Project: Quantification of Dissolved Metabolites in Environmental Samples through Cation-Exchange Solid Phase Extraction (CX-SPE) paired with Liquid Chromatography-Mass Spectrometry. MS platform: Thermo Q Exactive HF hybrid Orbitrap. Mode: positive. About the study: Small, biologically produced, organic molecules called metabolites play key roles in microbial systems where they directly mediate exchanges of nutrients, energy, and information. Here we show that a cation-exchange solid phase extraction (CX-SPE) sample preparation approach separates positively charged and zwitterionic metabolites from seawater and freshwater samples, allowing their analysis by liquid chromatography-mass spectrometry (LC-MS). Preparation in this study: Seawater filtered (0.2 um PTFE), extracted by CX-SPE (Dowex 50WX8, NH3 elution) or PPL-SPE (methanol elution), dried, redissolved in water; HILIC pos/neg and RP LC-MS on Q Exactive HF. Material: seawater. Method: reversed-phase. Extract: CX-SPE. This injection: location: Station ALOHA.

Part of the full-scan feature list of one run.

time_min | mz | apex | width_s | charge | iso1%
3.56 | 345.127 | 8.8e4 | 4 | - | -
3.56 | 301.425 | 7.7e4 | 4 | - | -
3.56 | 298.722 | 7.4e4 | 4 | - | -
3.57 | 333.589 | 1.2e5 | 3 | 2 | 34
3.57 | 222.494 | 1.2e5 | 2 | - | -
3.57 | 148.052 | 1.2e5 | 4 | - | -
3.57 | 185.559 | 7.9e4 | 5 | - | -
3.57 | 208.035 | 3.0e5 | 3 | 2 | 20
3.57 | 338.025 | 2.5e5 | 4 | - | -
3.57 | 254.070 | 1.7e5 | 3 | - | -
3.57 | 220.028 | 1.5e5 | 4 | - | -
3.57 | 218.524 | 1.5e5 | 3 | 2 | 23
3.57 | 234.034 | 1.2e5 | 4 | - | -
3.57 | 168.066 | 1.1e5 | 4 | - | -
3.57 | 207.102 | 1.0e5 | 4 | - | -
3.57 | 152.036 | 8.3e4 | 19 | - | -
3.57 | 99.014 | 8.1e4 | 18 | - | -
3.57 | 285.045 | 7.0e4 | 3 | - | -
3.58 | 188.563 | 2.3e5 | 2 | - | -
3.58 | 157.086 | 1.6e5 | 4 | - | -
3.58 | 259.017 | 1.1e5 | 4 | - | -
3.58 | 299.795 | 9.7e4 | 3 | - | -
3.58 | 102.533 | 9.2e4 | 5 | - | -
3.58 | 190.025 | 7.7e4 | 3 | - | -
3.58 | 222.492 | 1.1e5 | 4 | - | -
3.58 | 150.091 | 1.1e5 | 6 | - | -
3.58 | 218.096 | 8.2e4 | 3 | - | -
3.58 | 262.988 | 7.6e4 | 5 | - | -
3.59 | 243.044 | 4.0e5 | 4 | 1 | 11
3.59 | 216.096 | 2.1e5 | 8 | - | -
3.59 | 299.061 | 9.0e4 | 3 | - | -
3.60 | 188.564 | 3.1e5 | 9 | - | -
3.60 | 151.112 | 7.3e4 | 6 | - | -
3.60 | 157.134 | 2.0e5 | 5 | - | -
3.60 | 105.034 | 7.3e4 | 6 | - | -
3.62 | 102.533 | 1.1e5 | 2 | - | -
3.62 | 202.144 | 7.8e4 | 4 | - | -
3.63 | 274.144 | 2.1e5 | 4 | 1 | 19
3.63 | 179.064 | 1.1e5 | 8 | - | -
3.64 | 136.076 | 1.3e5 | 6 | - | -
3.64 | 316.064 | 4.4e5 | 3 | 1 | 17
3.65 | 415.254 | 2.9e5 | 4 | 1 | 22
3.65 | 460.312 | 3.3e5 | 4 | 1 | 23
3.65 | 453.210 | 9.1e4 | 5 | - | -
3.66 | 113.060 | 1.2e5 | 5 | - | -
3.67 | 200.128 | 6.9e4 | 4 | - | -
3.68 | 185.117 | 8.8e4 | 6 | - | -
3.68 | 102.533 | 9.3e4 | 4 | - | -
3.70 | 173.081 | 1.4e5 | 1 | - | -
3.71 | 216.095 | 2.2e5 | 21 | - | -
3.71 | 111.021 | 2.9e5 | 14 | - | -
3.71 | 204.139 | 2.0e5 | 3 | - | -
3.72 | 446.260 | 2.9e5 | 3 | 1 | 21
3.72 | 102.533 | 9.7e4 | 3 | - | -
3.73 | 195.088 | 2.1e5 | 20 | - | -
3.73 | 111.044 | 9.9e4 | 5 | - | -
3.73 | 222.493 | 7.0e4 | 19 | - | -
3.74 | 141.037 | 3.9e5 | 5 | 1 | 9
3.74 | 216.096 | 2.4e5 | 19 | - | -
3.74 | 155.070 | 1.2e5 | 5 | - | -
3.75 | 188.564 | 3.0e5 | 12 | - | -
3.75 | 255.944 | 1.9e5 | 207 | - | -
3.75 | 102.533 | 1.0e5 | 2 | - | -
3.75 | 183.102 | 9.4e4 | 20 | - | -
3.76 | 164.071 | 9.1e4 | 5 | - | -
3.77 | 124.076 | 1.7e5 | 4 | - | -
3.77 | 317.030 | 7.7e4 | 3 | - | -
3.77 | 151.039 | 1.9e5 | 4 | - | -
3.79 | 169.050 | 8.4e4 | 5 | - | -
3.79 | 99.014 | 7.5e4 | 3 | - | -
3.80 | 177.149 | 1.0e5 | 6 | - | -
3.82 | 310.238 | 9.1e4 | 4 | - | -
3.82 | 199.131 | 6.9e4 | 5 | - | -
3.83 | 323.077 | 1.1e5 | 4 | - | -
3.83 | 213.092 | 8.2e4 | 4 | - | -
3.83 | 102.533 | 1.2e5 | 3 | - | -
3.85 | 167.086 | 9.6e4 | 4 | - | -
3.85 | 246.170 | 8.9e4 | 3 | - | -
3.85 | 195.081 | 8.2e4 | 4 | - | -
3.85 | 180.066 | 1.0e5 | 3 | - | -
3.87 | 159.065 | 2.5e5 | 3 | - | -
3.87 | 231.052 | 2.0e5 | 3 | 2 | 30
3.87 | 264.144 | 1.5e5 | 4 | - | -
3.88 | 236.113 | 4.1e5 | 4 | 1 | 10
3.88 | 241.068 | 1.1e5 | 4 | - | -
3.88 | 210.538 | 2.3e5 | 3 | 2 | 20
3.88 | 219.543 | 1.3e5 | 3 | - | -
3.89 | 140.011 | 6.9e4 | 4 | - | -
3.89 | 155.047 | 3.8e5 | 4 | - | -
3.89 | 228.136 | 1.8e5 | 4 | - | -
3.89 | 127.016 | 1.4e5 | 4 | - | -
3.89 | 205.060 | 1.3e5 | 4 | - | -
3.89 | 217.191 | 9.2e4 | 8 | - | -
3.90 | 208.155 | 2.9e5 | 4 | - | -
3.90 | 172.133 | 2.6e5 | 10 | - | -
3.90 | 233.186 | 2.6e5 | 3 | 1 | 16
3.90 | 167.107 | 2.0e5 | 6 | - | -
3.90 | 131.107 | 1.8e5 | 4 | - | -
3.90 | 124.112 | 1.2e5 | 3 | - | -
3.90 | 142.123 | 2.9e5 | 4 | 1 | 10
3.90 | 210.110 | 1.6e5 | 3 | - | -
3.90 | 212.165 | 1.2e5 | 19 | - | -
3.90 | 202.144 | 7.3e4 | 4 | - | -
3.92 | 183.138 | 9.5e4 | 4 | - | -
3.93 | 141.037 | 4.4e5 | 6 | 1 | 9
3.94 | 188.564 | 3.6e5 | 3 | - | -
3.94 | 323.077 | 1.4e5 | 4 | - | -
3.97 | 248.165 | 7.6e4 | 4 | - | -
3.98 | 292.100 | 1.7e5 | 3 | 1 | 19
3.99 | 314.085 | 3.7e5 | 3 | 1 | 18
3.99 | 237.149 | 1.8e5 | 5 | - | -
3.99 | 147.044 | 8.5e4 | 5 | - | -
3.99 | 252.217 | 2.1e5 | 4 | 1 | 12
4.00 | 207.159 | 3.5e5 | 4 | 1 | 12
4.00 | 224.186 | 1.6e5 | 4 | - | -
4.00 | 229.141 | 1.2e5 | 5 | - | -
4.00 | 99.014 | 6.8e4 | 2 | - | -
4.01 | 102.533 | 1.4e5 | 10 | - | -
4.03 | 139.112 | 2.9e5 | 4 | 1 | 13
4.03 | 203.082 | 7.3e4 | 4 | - | -
4.04 | 157.122 | 1.4e5 | 5 | - | -
4.06 | 230.118 | 1.5e5 | 5 | - | -
4.06 | 188.564 | 3.3e5 | 9 | - | -
4.06 | 102.533 | 1.3e5 | 3 | - | -
4.06 | 320.186 | 1.2e5 | 5 | - | -
4.06 | 163.075 | 8.6e4 | 8 | - | -
4.06 | 99.014 | 8.4e4 | 4 | - | -
4.07 | 161.060 | 2.2e5 | 4 | - | -
4.07 | 133.065 | 1.2e5 | 4 | - | -
4.07 | 174.995 | 7.2e4 | 206 | - | -
4.07 | 119.086 | 6.9e4 | 9 | - | -
4.09 | 99.014 | 7.6e4 | 2 | - | -
4.10 | 111.021 | 3.3e5 | 18 | - | -
4.10 | 102.533 | 1.3e5 | 2 | - | -
4.11 | 141.037 | 1.6e5 | 6 | - | -
4.13 | 235.154 | 9.2e4 | 6 | - | -
4.13 | 227.983 | 8.7e4 | 268 | - | -
4.13 | 323.077 | 7.6e4 | 3 | - | -
4.14 | 188.563 | 3.1e5 | 3 | - | -
4.14 | 257.136 | 1.0e5 | 6 | - | -
4.14 | 280.212 | 8.2e4 | 6 | - | -
4.15 | 313.141 | 1.5e5 | 15 | - | -
4.16 | 459.280 | 1.7e5 | 3 | 1 | 20
4.16 | 102.533 | 1.5e5 | 3 | - | -
4.16 | 481.263 | 3.4e5 | 5 | 1 | 21
4.16 | 504.338 | 1.5e5 | 4 | 1 | 31
4.17 | 194.118 | 2.1e5 | 31 | - | -
4.17 | 174.149 | 7.1e4 | 4 | - | -
4.17 | 204.102 | 2.3e5 | 4 | - | -
4.17 | 178.050 | 9.8e4 | 3 | - | -
4.18 | 216.096 | 2.1e5 | 25 | - | -
4.18 | 102.533 | 1.5e5 | 1 | - | -
4.18 | 151.112 | 1.5e5 | 19 | - | -
4.18 | 156.138 | 1.3e5 | 4 | - | -
4.18 | 264.196 | 9.9e4 | 5 | - | -
4.18 | 316.191 | 9.2e4 | 4 | - | -
4.19 | 196.133 | 6.8e4 | 6 | - | -
4.20 | 169.122 | 1.5e5 | 23 | - | -
4.20 | 313.049 | 6.8e4 | 2 | - | -
4.21 | 177.091 | 1.6e5 | 7 | - | -
4.22 | 184.043 | 9.3e4 | 4 | - | -
4.22 | 490.286 | 2.4e5 | 3 | 1 | 23
4.22 | 145.065 | 1.1e5 | 15 | - | -
4.23 | 206.118 | 4.3e5 | 3 | 1 | 13
4.23 | 306.116 | 7.5e4 | 3 | - | -
4.23 | 150.055 | 1.6e5 | 3 | - | -
4.23 | 173.060 | 7.7e4 | 3 | - | -
4.24 | 231.567 | 1.8e5 | 2 | 2 | 14
4.24 | 382.150 | 1.2e5 | 3 | - | -
4.24 | 405.135 | 8.8e4 | 2 | - | -
4.25 | 252.080 | 2.3e5 | 3 | 2 | 19
4.25 | 177.055 | 2.3e5 | 5 | 1 | 11
4.25 | 153.055 | 4.1e5 | 4 | 1 | 10
4.25 | 188.563 | 3.5e5 | 8 | - | -
4.28 | 280.191 | 1.1e5 | 4 | - | -
4.28 | 193.050 | 9.8e4 | 4 | - | -
4.28 | 227.139 | 8.7e4 | 3 | - | -
4.28 | 115.958 | 7.8e4 | 209 | - | -
4.29 | 107.086 | 1.8e5 | 16 | - | -
4.29 | 185.117 | 1.2e5 | 6 | - | -
4.29 | 167.107 | 2.6e5 | 4 | - | -
4.29 | 149.060 | 2.5e5 | 4 | - | -
4.29 | 235.076 | 1.3e5 | 3 | - | -
4.29 | 314.175 | 9.4e4 | 6 | - | -
4.29 | 121.101 | 8.6e4 | 4 | - | -
4.30 | 187.144 | 1.0e5 | 4 | - | -
4.30 | 115.076 | 7.1e4 | 5 | - | -
4.30 | 171.138 | 6.9e4 | 3 | - | -
4.31 | 226.180 | 4.4e5 | 6 | 1 | 17
4.31 | 316.064 | 3.8e5 | 3 | 1 | 14
4.31 | 143.107 | 1.7e5 | 8 | - | -
4.32 | 102.533 | 1.8e5 | 9 | - | -
4.32 | 313.141 | 1.4e5 | 4 | - | -
4.32 | 99.014 | 7.0e4 | 3 | - | -
4.33 | 183.102 | 1.2e5 | 8 | - | -
4.33 | 205.084 | 9.4e4 | 3 | - | -
4.34 | 200.128 | 1.0e5 | 4 | - | -
4.34 | 151.039 | 7.3e4 | 4 | - | -
4.34 | 188.564 | 3.9e5 | 9 | 2 | 21
4.35 | 169.134 | 1.1e5 | 4 | - | -
4.35 | 155.055 | 8.0e4 | 4 | - | -
4.36 | 124.112 | 1.0e5 | 4 | - | -
4.36 | 155.107 | 3.0e5 | 4 | 1 | 11
4.36 | 172.133 | 1.2e5 | 6 | - | -
4.37 | 205.097 | 3.1e5 | 3 | 1 | 10
4.37 | 409.005 | 8.4e4 | 3 | - | -
4.38 | 207.088 | 2.3e5 | 3 | - | -
4.39 | 206.082 | 1.6e5 | 3 | - | -
4.39 | 224.128 | 2.5e5 | 4 | 1 | 15
4.39 | 216.096 | 1.7e5 | 11 | - | -
4.40 | 167.070 | 1.6e5 | 4 | - | -
4.41 | 371.266 | 1.9e5 | 2 | - | -
4.43 | 168.138 | 2.6e5 | 16 | - | -
4.44 | 273.181 | 4.4e5 | 3 | 1 | 14
4.44 | 111.985 | 8.9e4 | 220 | - | -
4.47 | 159.117 | 1.1e5 | 4 | - | -
4.47 | 225.149 | 9.0e4 | 7 | - | -
4.47 | 150.055 | 7.2e4 | 3 | - | -
4.48 | 313.141 | 1.6e5 | 5 | - | -
4.48 | 206.118 | 4.5e5 | 4 | 1 | 13
4.48 | 110.060 | 2.4e5 | 8 | - | -
4.48 | 105.034 | 9.5e4 | 4 | - | -
4.49 | 125.096 | 1.5e5 | 9 | - | -
4.49 | 178.086 | 7.2e4 | 6 | - | -
4.50 | 165.091 | 9.3e4 | 8 | - | -
4.51 | 520.334 | 2.9e5 | 3 | 1 | 27
4.51 | 200.165 | 1.3e5 | 9 | - | -
4.51 | 525.289 | 8.4e4 | 4 | - | -
4.52 | 216.096 | 1.8e5 | 36 | - | -
4.53 | 177.055 | 3.5e5 | 5 | 1 | 12
4.53 | 169.544 | 7.2e4 | 4 | - | -
4.53 | 144.138 | 4.2e5 | 5 | 1 | 8
4.53 | 266.054 | 9.3e4 | 3 | - | -
4.55 | 195.102 | 9.4e4 | 3 | - | -
4.56 | 154.123 | 8.2e4 | 8 | - | -
4.56 | 173.117 | 7.2e4 | 4 | - | -
4.57 | 236.222 | 3.9e5 | 5 | 1 | 15
4.57 | 188.564 | 3.9e5 | 10 | - | -
4.57 | 109.102 | 3.6e5 | 4 | 1 | 10
4.57 | 155.107 | 2.4e5 | 4 | - | -
4.57 | 146.060 | 2.4e5 | 4 | - | -
4.57 | 135.102 | 1.2e5 | 5 | - | -
4.57 | 195.100 | 1.1e5 | 5 | - | -
4.57 | 213.146 | 2.7e5 | 4 | - | -
4.58 | 534.313 | 2.1e5 | 3 | 1 | 24
4.58 | 314.085 | 1.6e5 | 3 | 1 | 21
4.59 | 182.118 | 6.9e4 | 7 | - | -
4.60 | 274.180 | 9.6e4 | 4 | - | -
4.62 | 230.085 | 3.9e5 | 4 | 1 | 12
4.62 | 275.143 | 2.5e5 | 3 | 1 | 15
4.62 | 170.027 | 1.9e5 | 5 | - | -
4.62 | 216.102 | 1.7e5 | 3 | - | -
4.62 | 252.067 | 9.9e4 | 3 | - | -
4.62 | 175.546 | 7.5e4 | 3 | - | -
4.62 | 188.564 | 3.6e5 | 4 | - | -
4.62 | 385.318 | 1.3e5 | 3 | - | -
4.62 | 362.242 | 7.5e4 | 3 | - | -
4.63 | 197.063 | 1.3e5 | 4 | - | -
4.64 | 328.101 | 1.3e5 | 3 | - | -
4.64 | 166.123 | 1.1e5 | 4 | - | -
4.64 | 223.060 | 7.5e4 | 4 | - | -
4.65 | 157.122 | 1.4e5 | 4 | - | -
4.65 | 187.144 | 1.0e5 | 4 | - | -
4.66 | 139.112 | 1.8e5 | 4 | - | -
4.68 | 244.101 | 3.8e5 | 3 | 1 | 12
4.68 | 180.102 | 2.6e5 | 3 | - | -
4.68 | 182.129 | 8.7e4 | 4 | - | -
4.69 | 306.116 | 1.3e5 | 3 | - | -
4.69 | 188.564 | 3.7e5 | 2 | - | -
4.69 | 161.060 | 2.9e5 | 4 | - | -
4.69 | 179.070 | 8.1e4 | 4 | - | -
4.70 | 212.074 | 2.6e5 | 5 | 1 | 12
4.70 | 275.143 | 1.2e5 | 3 | - | -
4.70 | 298.144 | 1.0e5 | 4 | - | -
4.71 | 150.091 | 1.4e5 | 8 | - | -
4.71 | 197.117 | 2.2e5 | 4 | - | -
4.71 | 195.101 | 1.0e5 | 2 | - | -
4.72 | 134.071 | 1.6e5 | 3 | - | -
4.74 | 147.044 | 1.0e5 | 4 | - | -
4.74 | 152.036 | 9.2e4 | 247 | - | -
4.74 | 164.060 | 7.6e4 | 3 | - | -
4.74 | 149.060 | 1.6e5 | 6 | - | -
4.74 | 350.082 | 9.4e4 | 3 | - | -
4.75 | 109.102 | 2.9e5 | 4 | 1 | 11
4.75 | 224.554 | 8.0e4 | 2 | - | -
4.75 | 173.117 | 1.4e5 | 3 | - | -
4.75 | 121.029 | 1.2e5 | 3 | - | -
4.75 | 191.070 | 9.4e4 | 4 | - | -
4.77 | 148.076 | 3.1e5 | 6 | 1 | 10
4.78 | 155.107 | 2.0e5 | 7 | - | -
4.78 | 166.080 | 1.2e5 | 3 | - | -
4.78 | 286.942 | 1.2e5 | 71 | - | -
4.78 | 165.055 | 1.0e5 | 5 | - | -
4.78 | 167.070 | 7.1e4 | 4 | - | -
4.80 | 198.149 | 8.4e4 | 6 | - | -
4.80 | 199.988 | 4.4e5 | 406 | - | -
4.80 | 564.360 | 6.9e4 | 14 | - | -
4.81 | 162.091 | 1.2e5 | 7 | - | -
4.81 | 161.060 | 2.9e5 | 4 | - | -
4.81 | 216.160 | 2.6e5 | 3 | 1 | 13
4.81 | 139.112 | 1.6e5 | 4 | - | -
4.81 | 194.154 | 1.5e5 | 11 | - | -
4.81 | 157.122 | 1.2e5 | 4 | - | -
4.81 | 143.073 | 1.2e5 | 4 | - | -
4.81 | 138.995 | 9.6e4 | 72 | - | -
4.83 | 342.080 | 3.2e5 | 3 | 1 | 17
4.83 | 134.071 | 1.5e5 | 3 | - | -
4.84 | 153.091 | 3.3e5 | 5 | 1 | 12
4.84 | 107.086 | 2.6e5 | 16 | - | -
4.84 | 250.180 | 2.6e5 | 5 | - | -
4.84 | 350.082 | 1.9e5 | 3 | - | -
4.84 | 206.081 | 1.6e5 | 4 | - | -
4.84 | 224.554 | 7.9e4 | 3 | - | -
4.84 | 153.127 | 7.7e4 | 8 | - | -
4.84 | 245.067 | 7.3e4 | 3 | - | -
4.84 | 123.117 | 1.5e5 | 17 | - | -
4.84 | 163.075 | 1.4e5 | 6 | - | -
4.85 | 147.044 | 1.6e5 | 4 | - | -
4.87 | 578.339 | 1.3e5 | 3 | 1 | 27
4.87 | 191.104 | 1.1e5 | 11 | - | -
4.88 | 183.111 | 2.0e5 | 2 | - | -
4.89 | 172.071 | 2.7e5 | 4 | - | -
4.89 | 226.180 | 2.2e5 | 5 | - | -
4.89 | 340.260 | 1.1e5 | 3 | - | -
4.90 | 296.052 | 1.6e5 | 4 | - | -
4.90 | 266.061 | 1.4e5 | 3 | - | -
4.90 | 237.083 | 2.8e5 | 3 | 2 | 30
4.90 | 317.075 | 1.7e5 | 3 | - | -
4.90 | 163.579 | 1.7e5 | 4 | - | -
4.90 | 152.098 | 7.7e4 | 4 | - | -
4.90 | 140.050 | 7.6e4 | 2 | - | -
4.90 | 183.988 | 7.1e4 | 3 | - | -
4.91 | 301.102 | 3.3e5 | 4 | 1 | 15
4.91 | 440.171 | 2.1e5 | 3 | 1 | 46
4.91 | 399.144 | 1.7e5 | 3 | - | -
4.91 | 130.542 | 1.5e5 | 4 | - | -
4.91 | 137.112 | 1.3e5 | 3 | - | -
4.91 | 342.129 | 1.2e5 | 4 | - | -
4.91 | 152.071 | 1.2e5 | 3 | - | -
4.91 | 483.097 | 1.0e5 | 4 | 1 | 47
4.91 | 292.092 | 9.6e4 | 4 | - | -
4.91 | 390.034 | 8.9e4 | 5 | - | -
4.91 | 222.499 | 7.7e4 | 5 | - | -
4.91 | 307.084 | 6.8e4 | 4 | - | -
4.91 | 122.089 | 4.4e5 | 3 | - | -
4.91 | 139.547 | 3.4e5 | 4 | - | -
4.91 | 200.076 | 2.3e5 | 2 | 2 | 25
4.91 | 220.589 | 1.9e5 | 3 | 2 | 40
4.91 | 159.041 | 1.0e5 | 4 | - | -
4.91 | 222.497 | 9.0e4 | 8 | - | -
4.91 | 123.097 | 8.6e4 | 4 | - | -
4.91 | 226.160 | 8.5e4 | 4 | - | -
4.91 | 333.119 | 8.2e4 | 3 | - | -
4.91 | 300.096 | 7.7e4 | 4 | - | -
4.91 | 264.048 | 7.4e4 | 4 | - | -
4.91 | 153.051 | 7.1e4 | 5 | - | -
4.92 | 148.552 | 1.5e5 | 3 | - | -
4.92 | 143.066 | 1.2e5 | 4 | - | -
4.92 | 248.165 | 8.4e4 | 6 | - | -
4.93 | 132.078 | 1.1e5 | 3 | - | -
4.93 | 160.562 | 9.2e4 | 3 | - | -
4.93 | 372.250 | 3.9e5 | 3 | 1 | 19
4.93 | 150.552 | 3.0e5 | 3 | - | -
4.93 | 172.146 | 2.0e5 | 4 | - | -
4.93 | 150.085 | 1.0e5 | 5 | - | -
4.93 | 417.308 | 9.8e4 | 2 | - | -
4.93 | 194.081 | 8.3e4 | 3 | - | -
4.94 | 193.131 | 3.5e5 | 5 | 1 | 13
4.94 | 190.058 | 1.1e5 | 10 | - | -
4.94 | 288.196 | 9.2e4 | 4 | - | -
4.95 | 326.085 | 2.3e5 | 3 | 1 | 18
4.95 | 234.158 | 7.3e4 | 5 | - | -
4.95 | 273.127 | 3.3e5 | 4 | 1 | 14
4.95 | 334.202 | 1.2e5 | 3 | - | -
4.95 | 274.202 | 1.1e5 | 3 | - | -
4.95 | 245.096 | 7.6e4 | 5 | - | -
4.96 | 250.051 | 1.7e5 | 4 | - | -
4.96 | 313.141 | 1.3e5 | 4 | - | -
4.96 | 218.081 | 9.0e4 | 6 | - | -
4.96 | 278.212 | 7.4e4 | 4 | - | -
4.97 | 188.564 | 4.1e5 | 17 | - | -
4.97 | 209.154 | 9.6e4 | 4 | - | -
4.98 | 133.065 | 1.5e5 | 4 | - | -
4.98 | 298.144 | 2.4e5 | 3 | 1 | 18
4.98 | 155.991 | 8.3e4 | 212 | - | -
4.99 | 131.049 | 9.0e4 | 4 | - | -
5.00 | 178.086 | 9.1e4 | 4 | - | -
5.00 | 188.165 | 7.0e4 | 4 | - | -
5.01 | 169.544 | 1.2e5 | 4 | - | -
5.01 | 178.550 | 1.1e5 | 5 | - | -
5.01 | 155.053 | 7.0e4 | 4 | - | -
5.01 | 195.065 | 1.9e5 | 4 | - | -
5.02 | 181.068 | 8.6e4 | 4 | - | -
5.03 | 225.196 | 1.2e5 | 24 | - | -
5.03 | 183.989 | 6.8e4 | 4 | - | -
5.03 | 240.196 | 3.5e5 | 5 | - | -
5.03 | 469.339 | 8.3e4 | 3 | - | -
5.04 | 143.073 | 1.0e5 | 5 | - | -
5.04 | 174.091 | 7.2e4 | 6 | - | -
5.05 | 222.498 | 7.1e4 | 11 | - | -
